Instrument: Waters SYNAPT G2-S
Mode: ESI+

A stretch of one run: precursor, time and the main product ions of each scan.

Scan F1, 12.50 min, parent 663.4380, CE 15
[
{87.1113, 45}
{217.9290, 100}
{419.2636, 75}
{459.2806, 47}
{462.2640, 31}
{484.3134, 44}
{492.5312, 52}
{500.5565, 42}
{508.3326, 53}
{524.3436, 30}
{526.8384, 69}
{571.3483, 54}
{596.7147, 36}
{598.8738, 45}
{623.2857, 31}
{624.8519, 56}
{644.3876, 54}
{654.6610, 68}
]

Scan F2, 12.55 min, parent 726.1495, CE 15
[
{181.1049, 45}
{492.4877, 37}
{519.3005, 38}
{560.5699, 46}
{564.9271, 42}
{603.0510, 52}
{659.0101, 72}
{685.4288, 54}
{686.9515, 100}
{694.6173, 41}
{702.7430, 54}
{708.9676, 51}
{711.7123, 48}
{714.0651, 54}
{716.6146, 38}
{721.2378, 59}
{721.2573, 58}
{722.4528, 41}
]

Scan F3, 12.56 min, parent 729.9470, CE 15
[
{199.0960, 64}
{385.4720, 68}
{438.7605, 60}
{483.2868, 91}
{503.9991, 100}
{513.9865, 65}
{549.3217, 55}
{583.6941, 51}
{594.6232, 78}
{626.5583, 98}
{638.8787, 94}
{660.4524, 73}
{703.8408, 74}
{709.9971, 58}
{719.9293, 80}
{720.7906, 51}
{721.0354, 81}
{721.1071, 84}
]

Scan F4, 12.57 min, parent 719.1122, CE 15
[
{429.5047, 49}
{447.1026, 49}
{473.9633, 42}
{523.5508, 45}
{556.1493, 45}
{601.5826, 100}
{616.1680, 83}
{622.1451, 61}
{626.9834, 89}
{639.3799, 42}
{660.2605, 74}
{665.0728, 45}
{674.2096, 49}
{686.0339, 89}
{687.2982, 42}
{690.4560, 46}
{709.9213, 60}
{712.4178, 59}
]

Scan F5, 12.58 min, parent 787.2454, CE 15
[
{184.0733, 29}
{349.1982, 58}
{446.2887, 32}
{555.1395, 25}
{558.3471, 24}
{580.9501, 27}
{613.9684, 26}
{641.5538, 26}
{692.0137, 39}
{704.2296, 41}
{709.4268, 36}
{753.1610, 27}
{755.2373, 28}
{758.2880, 32}
{767.0610, 47}
{772.3502, 100}
{773.2390, 34}
{779.5107, 25}
]

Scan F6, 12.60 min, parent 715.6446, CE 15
[
{360.2130, 31}
{461.4733, 36}
{480.8828, 32}
{486.8989, 41}
{497.0526, 100}
{523.0723, 49}
{562.3491, 47}
{578.0141, 30}
{585.3839, 34}
{623.4083, 38}
{635.0672, 35}
{700.0311, 97}
{701.7668, 40}
{702.6564, 89}
{703.7794, 34}
{706.9371, 56}
{708.8885, 38}
{713.8593, 33}
]

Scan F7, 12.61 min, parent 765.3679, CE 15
[
{508.4950, 59}
{518.3194, 80}
{553.6666, 76}
{555.5753, 59}
{591.0741, 100}
{604.5347, 80}
{631.3787, 67}
{632.2670, 62}
{645.3894, 84}
{657.4085, 54}
{663.1286, 76}
{679.8243, 56}
{683.0196, 84}
{709.8257, 52}
{733.9468, 72}
{734.8478, 60}
{744.8367, 74}
{760.9572, 67}
]

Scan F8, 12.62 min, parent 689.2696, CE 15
[
{92.9968, 40}
{455.7710, 46}
{497.5504, 40}
{567.3288, 45}
{588.8586, 37}
{589.4993, 35}
{600.4933, 42}
{611.0122, 37}
{613.6591, 100}
{633.1736, 58}
{636.3782, 42}
{659.6553, 39}
{670.0809, 42}
{676.2336, 44}
{676.5644, 50}
{677.2719, 37}
{677.6035, 50}
{680.4211, 47}
]

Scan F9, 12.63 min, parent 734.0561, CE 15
[
{431.2571, 45}
{438.7760, 63}
{468.6820, 88}
{486.9680, 85}
{526.0758, 55}
{555.3363, 43}
{561.9626, 100}
{582.8585, 46}
{585.3625, 48}
{597.3680, 43}
{619.7304, 64}
{655.2454, 48}
{673.9070, 46}
{697.2924, 65}
{721.2003, 43}
{724.4398, 65}
{725.5588, 95}
{726.8651, 50}
]

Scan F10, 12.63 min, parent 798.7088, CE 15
[
{184.0712, 46}
{315.6723, 48}
{496.3235, 91}
{537.3237, 100}
{549.6342, 45}
{557.4423, 48}
{574.3259, 86}
{578.1450, 62}
{598.5576, 48}
{611.7889, 64}
{699.1469, 58}
{725.4303, 73}
{745.1064, 75}
{754.8917, 74}
{756.4521, 88}
{765.2682, 86}
{776.5211, 65}
{790.9981, 54}
]

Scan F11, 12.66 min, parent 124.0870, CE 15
[
{60.0310, 17}
{64.0847, 47}
{70.0752, 16}
{71.9945, 19}
{82.0642, 28}
{84.9985, 20}
{88.8907, 37}
{95.0272, 64}
{99.1118, 16}
{100.9535, 16}
{106.0429, 22}
{108.0451, 17}
{110.9859, 34}
{118.1040, 70}
{124.0846, 100}
]

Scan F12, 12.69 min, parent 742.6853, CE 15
[
{73.0277, 38}
{89.0617, 41}
{492.5757, 40}
{502.2919, 60}
{504.3145, 40}
{527.0410, 40}
{541.5615, 54}
{547.5344, 45}
{615.9553, 100}
{622.1760, 89}
{644.3707, 39}
{670.7546, 46}
{671.1910, 41}
{680.0267, 40}
{711.7105, 68}
{718.9598, 70}
{719.1192, 46}
{734.5871, 41}
]
